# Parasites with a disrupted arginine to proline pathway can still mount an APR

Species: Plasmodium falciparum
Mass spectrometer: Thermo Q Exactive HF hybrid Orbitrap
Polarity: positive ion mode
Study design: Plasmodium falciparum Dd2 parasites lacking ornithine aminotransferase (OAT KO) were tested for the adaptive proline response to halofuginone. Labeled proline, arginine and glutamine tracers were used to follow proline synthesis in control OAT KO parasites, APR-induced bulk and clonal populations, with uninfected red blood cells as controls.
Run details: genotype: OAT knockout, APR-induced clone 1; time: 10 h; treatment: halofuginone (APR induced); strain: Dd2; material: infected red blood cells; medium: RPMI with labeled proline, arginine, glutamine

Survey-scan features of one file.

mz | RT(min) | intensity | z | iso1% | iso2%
344.227 | 5.60 | 7.3e5 | 1 | 14 | 4
153.054 | 5.60 | 5.5e5 | - | - | -
792.553 | 5.61 | 1.8e6 | 1 | 49 | -
794.568 | 5.61 | 1.8e6 | - | - | -
216.085 | 5.61 | 1.0e6 | - | - | -
523.855 | 5.62 | 5.0e5 | 1 | 34 | -
796.585 | 5.62 | 4.6e5 | 1 | 44 | 11
195.088 | 5.62 | 7.6e5 | - | - | -
174.039 | 5.63 | 4.3e5 | 1 | 9 | -
124.087 | 5.63 | 3.1e6 | - | - | -
100.076 | 5.63 | 2.8e6 | - | - | -
795.572 | 5.63 | 7.3e5 | - | - | -
764.521 | 5.64 | 3.4e6 | 1 | 44 | -
754.537 | 5.64 | 4.1e5 | - | - | -
74.096 | 5.64 | 1.2e6 | - | - | -
754.573 | 5.64 | 5.3e5 | 1 | 51 | 13
141.959 | 5.64 | 1.6e6 | - | - | -
172.956 | 5.64 | 1.2e6 | - | - | -
195.088 | 5.64 | 7.3e5 | - | - | -
136.062 | 5.64 | 7.2e5 | - | - | -
730.574 | 5.65 | 4.1e5 | - | - | -
702.542 | 5.67 | 5.1e5 | - | - | -
82.727 | 5.68 | 3.8e5 | - | - | -
100.076 | 5.68 | 2.5e6 | - | - | -
182.985 | 5.68 | 1.4e6 | - | - | -
141.000 | 5.69 | 5.5e5 | - | - | -
198.185 | 5.69 | 3.4e6 | - | - | -
136.062 | 5.69 | 1.6e6 | 1 | 6 | -
158.027 | 5.69 | 1.6e6 | - | - | -
732.553 | 5.70 | 1.1e6 | 1 | 51 | -
182.985 | 5.70 | 1.5e6 | - | - | -
730.537 | 5.70 | 8.5e5 | 1 | 38 | -
523.855 | 5.70 | 6.3e5 | 1 | 43 | 11
98.512 | 5.71 | 6.9e5 | - | - | -
198.185 | 5.71 | 3.4e6 | - | - | -
196.170 | 5.72 | 2.3e6 | - | - | -
136.062 | 5.72 | 8.1e5 | - | - | -
79.837 | 5.72 | 4.1e5 | - | - | -
195.088 | 5.73 | 5.5e5 | - | - | -
100.076 | 5.73 | 2.4e6 | - | - | -
124.087 | 5.73 | 2.2e6 | - | - | -
523.855 | 5.73 | 9.0e5 | 1 | 42 | -
79.836 | 5.73 | 5.9e5 | - | - | -
102.128 | 5.73 | 4.2e5 | - | - | -
704.522 | 5.74 | 1.3e6 | 1 | 47 | 10
702.506 | 5.75 | 3.9e5 | 1 | 46 | -
688.490 | 5.75 | 9.9e5 | 1 | 43 | -
158.027 | 5.76 | 1.6e6 | - | - | -
692.522 | 5.77 | 9.8e5 | 1 | 44 | 12
523.855 | 5.77 | 9.2e5 | - | - | -
368.424 | 5.77 | 7.4e5 | 1 | 30 | -
482.828 | 5.77 | 5.7e5 | 1 | 32 | 11
102.128 | 5.77 | 5.3e5 | - | - | -
500.839 | 5.77 | 3.8e5 | 1 | 35 | -
196.170 | 5.77 | 2.9e6 | - | - | -
124.087 | 5.77 | 2.8e6 | - | - | -
339.289 | 5.77 | 1.2e6 | 1 | 20 | -
686.474 | 5.77 | 5.1e5 | 1 | 45 | -
141.959 | 5.78 | 2.9e6 | - | - | -
100.076 | 5.78 | 2.8e6 | - | - | -
662.475 | 5.78 | 6.1e5 | 1 | 38 | -
172.956 | 5.79 | 2.1e6 | - | - | -
110.020 | 5.79 | 1.1e6 | - | - | -
131.930 | 5.79 | 6.1e5 | - | - | -
186.222 | 5.79 | 5.1e5 | - | - | -
158.027 | 5.80 | 2.0e6 | - | - | -
196.170 | 5.80 | 3.0e6 | - | - | -
124.087 | 5.81 | 2.7e6 | - | - | -
788.542 | 5.81 | 2.4e6 | 1 | 46 | -
182.985 | 5.82 | 3.7e6 | - | - | -
358.367 | 5.82 | 1.8e6 | 1 | 26 | 2
790.559 | 5.82 | 1.3e6 | 1 | 49 | 9
786.527 | 5.82 | 9.1e5 | 1 | 43 | -
118.065 | 5.82 | 6.8e5 | - | - | -
141.000 | 5.82 | 6.8e5 | - | - | -
141.959 | 5.84 | 4.0e6 | - | - | -
98.512 | 5.84 | 1.7e6 | - | - | -
732.553 | 5.84 | 1.4e6 | 1 | 42 | 9
110.020 | 5.84 | 1.2e6 | - | - | -
186.222 | 5.84 | 4.8e5 | - | - | -
184.986 | 5.84 | 4.2e5 | - | - | -
197.173 | 5.84 | 3.9e5 | - | - | -
762.527 | 5.85 | 7.3e5 | 1 | 48 | 6
258.279 | 5.85 | 4.9e5 | 1 | 20 | -
100.076 | 5.85 | 2.8e6 | - | - | -
158.027 | 5.85 | 1.6e6 | - | - | -
730.538 | 5.86 | 4.4e5 | 1 | 36 | -
244.263 | 5.86 | 5.3e5 | 1 | 16 | -
330.336 | 5.87 | 6.0e5 | - | - | -
195.088 | 5.88 | 8.4e5 | - | - | -
302.305 | 5.88 | 1.2e6 | 1 | 21 | -
118.065 | 5.88 | 7.0e5 | - | - | -
388.254 | 5.88 | 5.6e5 | 1 | 17 | -
197.173 | 5.89 | 4.4e5 | - | - | -
102.128 | 5.90 | 6.1e5 | - | - | -
112.051 | 5.90 | 4.1e5 | - | - | -
195.088 | 5.91 | 8.2e5 | - | - | -
330.300 | 5.91 | 6.2e5 | 1 | 21 | -
304.284 | 5.91 | 5.2e5 | 1 | 21 | -
312.362 | 5.92 | 6.3e5 | - | - | -
